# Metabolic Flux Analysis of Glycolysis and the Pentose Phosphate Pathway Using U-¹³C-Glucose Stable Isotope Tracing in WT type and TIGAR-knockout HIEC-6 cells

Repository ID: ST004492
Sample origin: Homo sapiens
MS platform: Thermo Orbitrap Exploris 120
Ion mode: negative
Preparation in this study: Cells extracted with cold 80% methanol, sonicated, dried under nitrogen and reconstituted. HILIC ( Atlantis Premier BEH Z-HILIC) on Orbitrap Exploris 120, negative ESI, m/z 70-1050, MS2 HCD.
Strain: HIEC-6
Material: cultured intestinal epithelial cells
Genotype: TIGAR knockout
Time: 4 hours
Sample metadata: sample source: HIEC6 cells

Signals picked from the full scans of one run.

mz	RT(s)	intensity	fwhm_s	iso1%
621.1138	197	5.2e5	2	32
201.0710	197	3.7e5	4	21
598.1341	197	2.8e5	2	-
453.0369	197	2.3e5	3	-
164.0434	197	2.2e5	3	-
218.9916	197	2.1e5	3	-
72.0091	197	2.1e5	3	-
802.1893	197	1.9e5	2	50
236.0020	197	1.7e5	2	-
441.0809	197	1.6e5	3	-
338.0559	197	1.5e5	5	-
202.0788	197	7.1e5	4	-
116.0717	197	5.8e5	6	-
146.0459	197	5.4e5	3	11
102.0197	197	3.8e5	3	-
218.0225	197	3.1e5	4	-
134.8950	198	9.4e5	2	-
368.1657	198	2.4e5	2	-
74.0247	198	1.9e5	3	-
315.0160	198	1.6e5	4	-
522.0427	198	1.5e5	4	-
313.0136	198	4.5e5	3	-
378.0105	198	2.8e5	6	-
92.0345	198	8.4e5	4	-
186.0885	198	3.3e5	1	-
291.0656	198	3.2e5	3	-
213.0883	198	2.8e5	2	-
382.1806	199	7.8e5	2	-
379.0082	199	4.0e5	6	14
284.0517	199	3.9e5	6	-
376.1603	199	3.5e5	2	11
382.1735	199	2.9e5	2	-
105.0378	199	1.8e5	2	-
377.1567	199	1.3e6	2	7
181.0718	199	1.0e6	2	7
225.0656	199	8.8e5	3	-
217.0484	199	4.2e5	3	-
186.0885	199	3.2e5	2	-
121.0295	199	2.2e5	7	-
235.9788	199	1.8e5	34	-
219.0455	199	1.5e5	3	-
130.0874	199	4.9e5	4	-
287.0172	199	4.8e5	3	-
170.8332	200	2.9e5	2	-
201.0255	201	7.7e5	6	-
317.9768	201	1.8e5	5	-
168.8362	201	2.6e5	3	-
85.0043	202	2.7e5	4	-
190.9860	202	2.2e5	5	-
118.0412	202	3.0e5	1	-
285.0015	203	1.3e6	2	11
278.9814	203	3.1e5	2	-
159.9392	203	2.6e5	2	-
80.9168	203	2.0e5	6	-
78.9189	203	1.9e5	6	-
379.1456	203	1.5e6	1	-
373.1255	203	7.3e5	1	-
74.0239	203	6.6e5	1	-
123.0484	203	2.5e5	2	-
94.9250	203	2.5e5	2	-
248.9804	203	2.1e5	2	-
177.9594	203	1.7e5	1	-
92.0345	203	1.5e6	7	-
118.0412	203	4.8e5	2	-
211.9292	203	3.5e5	5	-
308.9375	203	3.1e5	1	-
89.0429	203	3.1e5	2	-
187.8848	203	2.3e5	1	-
310.9346	203	2.2e5	1	-
287.9379	203	1.9e5	1	-
174.8291	203	5.0e5	2	-
71.0138	203	1.6e5	2	-
195.8108	204	1.1e6	1	-
153.8686	204	7.1e5	1	-
138.8901	204	6.4e5	1	-
258.1095	204	5.9e5	1	-
155.8656	204	4.8e5	1	-
271.0927	204	3.4e5	1	-
105.0378	204	2.9e5	3	-
176.8260	204	2.3e5	1	-
373.1254	204	1.6e6	1	-
289.0499	204	1.4e6	1	-
94.9250	204	1.4e6	1	-
220.0496	204	1.3e6	3	-
128.8921	204	1.2e6	3	-
170.8294	204	1.1e6	1	14
201.0710	204	9.9e5	1	-
325.0266	204	8.4e5	1	-
216.8538	204	6.5e5	1	-
378.1493	204	6.2e5	1	-
222.0466	204	5.8e5	2	-
180.8595	204	5.7e5	1	-
185.0762	204	5.5e5	3	-
178.8588	204	4.5e5	2	-
240.0514	204	3.8e5	1	-
372.1290	204	2.8e5	3	-
481.9773	204	2.5e5	2	-
162.8381	204	2.4e5	1	-
167.0657	204	2.2e5	2	-
99.9258	204	1.8e6	1	-
